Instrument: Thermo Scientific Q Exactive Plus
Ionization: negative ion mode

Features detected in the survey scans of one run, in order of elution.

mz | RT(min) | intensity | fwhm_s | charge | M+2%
587.289 | 10.95 | 3.0e5 | 3 | 1 | -
367.211 | 10.95 | 1.0e5 | 4 | 1 | -
535.340 | 10.96 | 1.0e6 | 3 | 1 | 6
465.196 | 10.96 | 8.7e4 | 4 | 1 | -
583.314 | 10.97 | 4.2e5 | 3 | 1 | 7
643.279 | 10.97 | 1.6e5 | 3 | 1 | 10
485.223 | 10.97 | 1.0e5 | 4 | 1 | -
299.057 | 10.98 | 2.2e5 | 6 | 1 | -
401.089 | 10.98 | 1.1e5 | 3 | 1 | -
513.345 | 10.99 | 1.8e5 | 3 | 1 | -
84.991 | 11.00 | 8.9e4 | 56 | - | -
281.140 | 11.01 | 1.3e5 | 4 | 1 | -
341.104 | 11.03 | 3.8e5 | 3 | 1 | -
674.323 | 11.03 | 1.8e5 | 3 | 1 | -
391.250 | 11.03 | 1.3e5 | 3 | 1 | -
101.981 | 11.04 | 2.4e5 | 91 | - | -
640.372 | 11.04 | 2.1e5 | 3 | 1 | -
146.966 | 11.06 | 8.1e5 | 10 | - | -
345.110 | 11.06 | 1.4e5 | 5 | - | -
283.119 | 11.07 | 7.8e5 | 5 | 1 | -
403.271 | 11.07 | 2.0e5 | 13 | - | -
486.272 | 11.07 | 1.9e5 | 2 | - | -
343.119 | 11.07 | 1.4e5 | 3 | - | -
508.293 | 11.07 | 1.2e5 | 2 | - | -
464.183 | 11.08 | 8.2e5 | 4 | - | -
315.052 | 11.08 | 8.0e5 | 4 | 1 | -
831.587 | 11.08 | 7.6e5 | 4 | 1 | -
587.288 | 11.08 | 5.7e5 | 6 | 1 | -
701.376 | 11.08 | 4.4e5 | 5 | 1 | -
242.177 | 11.08 | 4.3e5 | 4 | - | -
643.370 | 11.08 | 1.8e5 | 3 | - | -
397.260 | 11.08 | 1.7e5 | 5 | - | -
872.521 | 11.10 | 4.1e5 | 3 | 1 | -
553.339 | 11.10 | 2.4e5 | 4 | 1 | -
84.008 | 11.10 | 2.2e5 | 8 | - | -
130.088 | 11.10 | 1.9e5 | 196 | - | -
995.616 | 11.10 | 1.2e5 | 5 | - | -
414.232 | 11.10 | 1.2e5 | 5 | - | -
495.297 | 11.10 | 1.1e5 | 5 | - | -
93.063 | 11.10 | 8.8e4 | 4 | - | -
531.301 | 11.10 | 8.7e4 | 5 | - | -
579.330 | 11.11 | 7.7e5 | 3 | - | -
116.929 | 11.11 | 6.5e5 | 21 | - | -
521.274 | 11.11 | 4.0e5 | 3 | - | -
851.594 | 11.11 | 3.9e5 | 4 | 1 | 41
113.323 | 11.11 | 3.6e5 | 5 | - | -
84.009 | 11.11 | 3.6e5 | 5 | - | -
505.258 | 11.11 | 3.1e5 | 5 | - | -
101.821 | 11.11 | 2.8e5 | 5 | - | -
97.438 | 11.11 | 2.6e5 | 7 | - | -
90.955 | 11.11 | 2.3e5 | 3 | - | -
90.843 | 11.11 | 2.1e5 | 3 | - | -
203.894 | 11.11 | 2.1e5 | 3 | - | -
407.014 | 11.11 | 2.0e5 | 4 | - | -
869.536 | 11.11 | 1.8e5 | 5 | 1 | -
90.397 | 11.11 | 1.8e5 | 3 | - | -
452.973 | 11.11 | 1.6e5 | 4 | - | -
406.411 | 11.11 | 1.4e5 | 4 | - | -
548.210 | 11.11 | 1.3e5 | 5 | - | -
407.554 | 11.11 | 1.2e5 | 4 | - | -
466.265 | 11.11 | 1.1e5 | 3 | - | -
93.175 | 11.11 | 1.0e5 | 4 | - | -
378.047 | 11.11 | 1.0e5 | 3 | - | -
113.574 | 11.11 | 9.3e4 | 5 | - | -
445.115 | 11.12 | 1.1e6 | 4 | 1 | -
468.260 | 11.12 | 4.5e5 | 4 | 1 | -
97.439 | 11.12 | 3.8e5 | 4 | - | -
625.360 | 11.12 | 2.6e5 | 2 | - | -
408.153 | 11.12 | 2.6e5 | 6 | - | -
452.259 | 11.12 | 2.5e5 | 4 | - | -
497.313 | 11.12 | 2.2e5 | 11 | - | -
835.560 | 11.12 | 1.9e5 | 3 | - | -
878.615 | 11.12 | 1.9e5 | 5 | - | -
525.217 | 11.12 | 1.8e5 | 5 | - | -
868.531 | 11.12 | 1.6e5 | 5 | - | -
453.607 | 11.12 | 1.5e5 | 4 | - | -
879.580 | 11.12 | 1.4e5 | 5 | - | -
248.922 | 11.12 | 9.5e4 | 5 | - | -
467.241 | 11.12 | 9.3e4 | 6 | - | -
490.282 | 11.14 | 1.3e5 | 4 | - | -
552.203 | 11.14 | 1.1e5 | 9 | - | -
492.259 | 11.15 | 1.1e6 | 5 | 1 | -
215.010 | 11.15 | 2.6e5 | 722 | - | -
507.206 | 11.15 | 2.5e5 | 9 | - | -
553.211 | 11.15 | 1.5e5 | 9 | 1 | 44
613.361 | 11.15 | 1.0e5 | 3 | - | -
313.120 | 11.16 | 9.7e4 | 2 | - | -
529.339 | 11.16 | 8.7e4 | 2 | - | -
389.182 | 11.16 | 8.7e4 | 3 | - | -
331.250 | 11.17 | 7.8e5 | 3 | 1 | -
365.034 | 11.17 | 5.1e5 | 5 | 1 | -
514.279 | 11.17 | 1.9e5 | 4 | 1 | -
465.240 | 11.17 | 1.2e5 | 3 | 1 | -
394.246 | 11.17 | 1.1e5 | 3 | - | -
485.217 | 11.17 | 9.2e4 | 3 | - | -
509.276 | 11.17 | 8.7e4 | 2 | - | -
341.104 | 11.17 | 4.5e5 | 3 | 1 | -
472.173 | 11.17 | 3.7e5 | 3 | 1 | -
683.193 | 11.17 | 1.9e5 | 4 | 1 | -
513.290 | 11.17 | 1.8e5 | 9 | - | -
421.260 | 11.17 | 1.4e5 | 3 | 1 | -
467.266 | 11.17 | 1.4e5 | 3 | - | -
681.177 | 11.17 | 1.3e5 | 3 | 1 | -
375.185 | 11.17 | 8.7e4 | 4 | - | -
471.243 | 11.18 | 6.9e5 | 4 | 1 | 3
535.147 | 11.18 | 4.6e5 | 3 | 1 | -
551.306 | 11.19 | 1.5e5 | 4 | 1 | -
519.381 | 11.19 | 1.3e5 | 3 | 1 | -
423.276 | 11.20 | 5.5e5 | 3 | 1 | -
494.314 | 11.20 | 3.3e5 | 2 | 1 | -
895.578 | 11.20 | 2.3e5 | 3 | 1 | 23
555.227 | 11.21 | 1.5e5 | 3 | 1 | -
537.308 | 11.21 | 1.1e5 | 3 | 1 | -
235.927 | 11.22 | 1.8e5 | 39 | - | -
207.932 | 11.22 | 1.3e5 | 21 | - | -
345.062 | 11.22 | 1.8e5 | 3 | 1 | -
521.325 | 11.22 | 1.1e5 | 3 | - | -
466.199 | 11.23 | 5.7e5 | 3 | 1 | -
508.329 | 11.23 | 1.6e5 | 3 | 1 | -
621.294 | 11.23 | 1.1e5 | 5 | - | -
227.130 | 11.23 | 1.0e5 | 3 | - | -
397.206 | 11.24 | 6.8e5 | 3 | 1 | 4
530.335 | 11.24 | 2.3e5 | 2 | 1 | -
552.356 | 11.24 | 1.6e5 | 2 | 1 | -
467.337 | 11.24 | 1.3e5 | 3 | 1 | -
643.279 | 11.25 | 1.0e5 | 3 | 1 | -
336.160 | 11.26 | 2.6e5 | 4 | 2 | -
538.322 | 11.26 | 2.2e5 | 3 | 1 | -
481.318 | 11.26 | 1.9e5 | 6 | - | -
613.361 | 11.26 | 1.3e5 | 4 | 1 | -
379.044 | 11.27 | 3.2e5 | 3 | 1 | -
121.030 | 11.27 | 2.2e5 | 39 | 1 | -
198.937 | 11.27 | 9.7e4 | 22 | - | -
257.176 | 11.27 | 3.4e5 | 3 | 1 | -
576.403 | 11.27 | 1.5e5 | 3 | 1 | -
395.245 | 11.27 | 1.4e5 | 4 | 1 | -
402.196 | 11.27 | 1.2e5 | 3 | 1 | -
451.271 | 11.28 | 7.4e5 | 3 | 1 | -
472.173 | 11.28 | 3.3e5 | 4 | 1 | -
457.155 | 11.28 | 2.1e5 | 5 | 1 | -
499.329 | 11.28 | 1.9e5 | 4 | 1 | -
522.308 | 11.30 | 9.1e5 | 3 | 1 | 5
420.243 | 11.30 | 4.8e5 | 3 | 1 | 4
465.323 | 11.30 | 1.2e5 | 4 | 1 | -
423.276 | 11.30 | 6.5e5 | 3 | 1 | 4
553.339 | 11.30 | 5.2e5 | 3 | 1 | -
469.281 | 11.30 | 4.2e5 | 3 | 1 | -
470.222 | 11.30 | 2.3e5 | 4 | 1 | -
506.313 | 11.30 | 1.3e5 | 3 | 1 | -
495.297 | 11.32 | 2.8e5 | 3 | 1 | -
392.230 | 11.32 | 6.8e5 | 3 | 1 | 3
397.221 | 11.32 | 3.8e5 | 3 | 1 | -
414.250 | 11.32 | 2.7e5 | 3 | 1 | -
718.385 | 11.32 | 2.3e5 | 3 | 1 | -
392.210 | 11.32 | 2.2e5 | 3 | 1 | -
365.211 | 11.32 | 1.4e5 | 3 | 1 | -
745.367 | 11.32 | 1.3e5 | 3 | 1 | -
531.301 | 11.32 | 1.3e5 | 3 | 1 | -
414.212 | 11.32 | 1.1e5 | 3 | - | -
436.232 | 11.32 | 1.0e5 | 3 | - | -
650.301 | 11.32 | 8.8e4 | 3 | 1 | -
486.066 | 11.34 | 3.1e5 | 3 | 1 | -
501.014 | 11.34 | 1.7e5 | 3 | 1 | -
567.319 | 11.34 | 1.6e5 | 3 | 1 | -
613.360 | 11.34 | 1.5e5 | 3 | 1 | -
497.350 | 11.34 | 1.5e5 | 10 | - | -
803.207 | 11.34 | 1.1e5 | 3 | - | -
731.330 | 11.34 | 1.0e5 | 3 | - | -
469.076 | 11.35 | 7.1e5 | 3 | 1 | 4
464.084 | 11.35 | 3.6e5 | 3 | 1 | -
508.087 | 11.35 | 1.4e5 | 3 | 1 | -
486.105 | 11.35 | 9.3e4 | 3 | - | -
378.102 | 11.35 | 8.9e4 | 5 | - | -
416.249 | 11.36 | 2.2e5 | 3 | 1 | -
439.282 | 11.36 | 1.6e5 | 5 | - | -
499.329 | 11.36 | 1.4e5 | 3 | 1 | -
456.272 | 11.36 | 1.2e5 | 3 | 1 | -
604.312 | 11.36 | 9.6e4 | 3 | - | -
464.184 | 11.37 | 3.0e5 | 3 | 1 | -
496.329 | 11.38 | 1.3e5 | 3 | 1 | -
520.329 | 11.39 | 5.8e5 | 3 | 1 | -
421.131 | 11.39 | 3.2e5 | 4 | 1 | -
731.387 | 11.39 | 1.2e5 | 4 | 1 | -
484.202 | 11.40 | 6.6e5 | 3 | 1 | -
572.327 | 11.40 | 2.3e5 | 3 | 1 | -
329.068 | 11.40 | 1.0e5 | 3 | - | -
605.299 | 11.41 | 6.7e5 | 4 | 1 | -
423.276 | 11.41 | 4.7e5 | 4 | 1 | -
569.334 | 11.41 | 4.6e5 | 3 | 1 | 6
317.115 | 11.41 | 2.0e5 | 3 | 1 | -
481.318 | 11.41 | 1.6e5 | 4 | 1 | -
527.324 | 11.41 | 9.9e4 | 4 | - | -
530.131 | 11.42 | 6.1e5 | 3 | 1 | -
116.929 | 11.42 | 5.2e5 | 5 | - | -
481.092 | 11.42 | 4.9e5 | 3 | 1 | 25
483.334 | 11.42 | 3.3e5 | 4 | 1 | -
745.367 | 11.42 | 2.3e5 | 4 | 1 | -
915.403 | 11.42 | 1.9e5 | 2 | - | -
513.290 | 11.42 | 1.7e5 | 4 | 1 | -
607.315 | 11.42 | 9.2e4 | 5 | 1 | -
